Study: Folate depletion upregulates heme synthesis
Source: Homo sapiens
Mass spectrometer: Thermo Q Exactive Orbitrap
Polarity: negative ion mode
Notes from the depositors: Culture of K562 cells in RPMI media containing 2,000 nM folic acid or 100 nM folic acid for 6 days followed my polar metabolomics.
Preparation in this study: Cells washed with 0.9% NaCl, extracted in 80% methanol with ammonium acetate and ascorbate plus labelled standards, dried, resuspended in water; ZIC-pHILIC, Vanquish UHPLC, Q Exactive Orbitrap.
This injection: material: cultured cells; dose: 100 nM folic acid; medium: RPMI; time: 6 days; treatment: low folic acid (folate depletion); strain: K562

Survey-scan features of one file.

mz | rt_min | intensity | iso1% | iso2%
182.009 | 11.32 | 9.6e4 | - | -
146.046 | 11.32 | 9.4e4 | - | -
206.967 | 11.32 | 7.4e4 | - | -
293.051 | 11.36 | 7.7e4 | - | -
404.047 | 11.38 | 2.2e5 | - | -
360.057 | 11.39 | 1.3e5 | 14 | -
275.088 | 11.39 | 1.0e5 | - | -
402.011 | 11.41 | 1.5e5 | 13 | -
288.036 | 11.43 | 1.2e5 | - | -
111.020 | 11.43 | 8.8e4 | - | -
289.067 | 11.43 | 8.0e4 | - | -
290.051 | 11.45 | 1.2e5 | - | -
334.010 | 11.47 | 7.7e5 | - | -
263.021 | 11.47 | 6.9e5 | 7 | -
75.009 | 11.47 | 6.1e5 | - | -
269.041 | 11.47 | 1.7e5 | - | -
262.025 | 11.47 | 1.6e5 | - | -
304.012 | 11.47 | 1.5e5 | - | -
119.003 | 11.47 | 1.4e5 | - | -
368.977 | 11.47 | 1.3e5 | - | -
119.002 | 11.47 | 1.1e5 | - | -
159.030 | 11.47 | 1.1e5 | - | -
203.000 | 11.47 | 8.2e4 | - | -
358.938 | 11.48 | 3.4e5 | 11 | 7
72.993 | 11.50 | 5.6e5 | - | -
245.994 | 11.50 | 3.0e5 | 7 | 27
280.960 | 11.50 | 2.7e5 | - | -
140.980 | 11.50 | 1.2e5 | - | -
260.986 | 11.52 | 1.6e5 | - | -
282.025 | 11.52 | 1.1e5 | - | -
178.982 | 11.54 | 1.8e5 | - | -
118.994 | 11.54 | 1.2e5 | - | -
149.009 | 11.54 | 1.1e5 | - | -
222.972 | 11.54 | 1.0e5 | - | -
213.999 | 11.57 | 5.4e5 | 9 | -
300.949 | 11.57 | 1.6e5 | 9 | 9
332.026 | 11.57 | 1.5e5 | - | -
338.066 | 11.61 | 5.3e5 | 11 | 5
371.026 | 11.61 | 4.0e5 | 18 | 5
277.020 | 11.61 | 3.3e5 | 9 | -
